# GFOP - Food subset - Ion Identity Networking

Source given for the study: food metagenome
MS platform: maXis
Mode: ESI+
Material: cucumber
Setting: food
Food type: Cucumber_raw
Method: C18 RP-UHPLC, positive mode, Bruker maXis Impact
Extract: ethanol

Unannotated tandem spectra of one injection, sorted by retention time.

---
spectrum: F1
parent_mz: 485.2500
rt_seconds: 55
mass_to_charge: [206.095, 205.097, 189.073, 188.071, 159.092, 146.059, 144.080]
int: [3, 25, 17, 100, 4, 15, 3]

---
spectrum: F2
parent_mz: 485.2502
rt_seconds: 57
mass_to_charge: [206.101, 205.097, 189.074, 188.070, 146.060, 144.080]
int: [5, 39, 8, 100, 17, 7]

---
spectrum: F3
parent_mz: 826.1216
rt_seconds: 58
mass_to_charge: [623.032, 622.028, 205.097, 203.054, 189.071, 188.071]
int: [13, 100, 13, 4, 3, 27]

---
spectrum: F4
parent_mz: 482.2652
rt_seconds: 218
mass_to_charge: [482.265, 480.281, 173.128, 136.074, 129.101, 120.079]
int: [100, 24, 29, 17, 13, 59]

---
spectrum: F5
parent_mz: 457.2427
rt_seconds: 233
mass_to_charge: [457.241, 455.219, 277.172, 230.155, 229.155, 229.127, 201.124, 156.104, 120.079]
int: [100, 2, 1, 2, 11, 1, 5, 1, 1]

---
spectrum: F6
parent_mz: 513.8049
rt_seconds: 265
mass_to_charge: [337.103, 221.137, 177.113, 144.075, 133.086, 89.061]
int: [36, 57, 90, 37, 97, 100]

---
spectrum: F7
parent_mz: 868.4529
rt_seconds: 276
mass_to_charge: [839.414, 542.281, 471.208, 444.217, 443.215, 314.171, 296.197, 296.159, 245.112, 215.103]
int: [18, 35, 34, 15, 61, 34, 19, 21, 100, 14]

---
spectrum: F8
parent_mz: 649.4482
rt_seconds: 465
mass_to_charge: [649.448, 338.112, 337.103, 335.187, 229.150]
int: [100, 6, 21, 7, 5]

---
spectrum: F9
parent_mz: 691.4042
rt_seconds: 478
mass_to_charge: [691.404, 689.885, 689.380, 688.882, 688.376, 520.298, 519.295, 413.173, 335.259, 195.098]
int: [100, 3, 5, 7, 15, 5, 12, 5, 3, 2]

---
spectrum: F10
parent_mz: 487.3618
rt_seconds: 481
mass_to_charge: [487.362, 148.997]
int: [100, 14]

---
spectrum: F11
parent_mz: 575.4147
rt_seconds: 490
mass_to_charge: [575.509, 575.413]
int: [8, 100]

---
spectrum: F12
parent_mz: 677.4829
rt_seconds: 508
mass_to_charge: [677.482, 365.135, 337.101, 184.073]
int: [100, 3, 2, 21]
